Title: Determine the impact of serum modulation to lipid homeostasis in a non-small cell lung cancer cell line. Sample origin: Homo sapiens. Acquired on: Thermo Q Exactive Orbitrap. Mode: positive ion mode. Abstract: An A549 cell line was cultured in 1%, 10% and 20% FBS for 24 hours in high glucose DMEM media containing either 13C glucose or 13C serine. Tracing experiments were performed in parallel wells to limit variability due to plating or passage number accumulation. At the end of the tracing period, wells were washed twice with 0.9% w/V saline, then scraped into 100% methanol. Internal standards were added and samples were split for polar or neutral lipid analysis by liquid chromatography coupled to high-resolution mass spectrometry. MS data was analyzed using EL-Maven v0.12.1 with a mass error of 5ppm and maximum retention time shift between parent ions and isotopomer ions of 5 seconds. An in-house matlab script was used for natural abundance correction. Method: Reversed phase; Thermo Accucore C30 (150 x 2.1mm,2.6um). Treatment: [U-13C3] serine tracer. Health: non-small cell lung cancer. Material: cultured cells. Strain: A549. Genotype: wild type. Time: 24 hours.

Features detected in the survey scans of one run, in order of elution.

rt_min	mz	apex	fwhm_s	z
18.34	763.414	1.0e5	11	-
18.35	856.581	4.7e5	5	1
18.35	961.803	3.3e5	3	1
18.35	820.581	2.8e5	8	1
18.35	862.670	2.2e5	6	-
18.35	712.234	1.9e5	5	-
18.35	603.534	1.8e5	4	-
18.35	484.347	1.6e5	18	-
18.35	326.128	1.2e5	2	-
18.35	538.144	1.1e5	6	-
18.35	851.250	1.1e5	7	-
18.36	651.144	4.6e5	7	1
18.36	760.219	4.3e5	21	-
18.36	940.825	4.0e5	5	1
18.36	832.239	2.9e5	36	-
18.36	859.601	2.1e5	6	-
18.36	417.729	1.9e5	39	-
18.36	401.074	1.7e5	8	-
18.36	1397.012	1.6e5	5	-
18.36	814.508	1.4e5	2	-
18.36	874.631	1.4e5	10	-
18.36	489.054	1.2e5	8	-
18.36	557.408	1.2e5	5	-
18.36	443.340	1.1e5	12	-
18.36	906.671	1.0e5	6	-
18.36	358.367	9.9e4	9	-
18.37	983.255	6.1e5	7	1
18.37	781.591	3.3e5	7	-
18.37	840.523	2.5e5	3	-
18.37	801.609	2.0e5	4	-
18.37	667.176	1.2e5	3	-
18.37	357.066	1.1e5	10	-
18.37	805.593	9.9e4	5	-
18.37	285.009	9.4e4	3	-
18.37	512.379	8.8e4	5	-
18.38	939.820	4.0e5	6	-
18.38	560.500	3.0e5	6	1
18.38	824.537	2.6e5	3	-
18.38	556.441	1.6e5	8	-
18.38	489.145	1.5e5	4	-
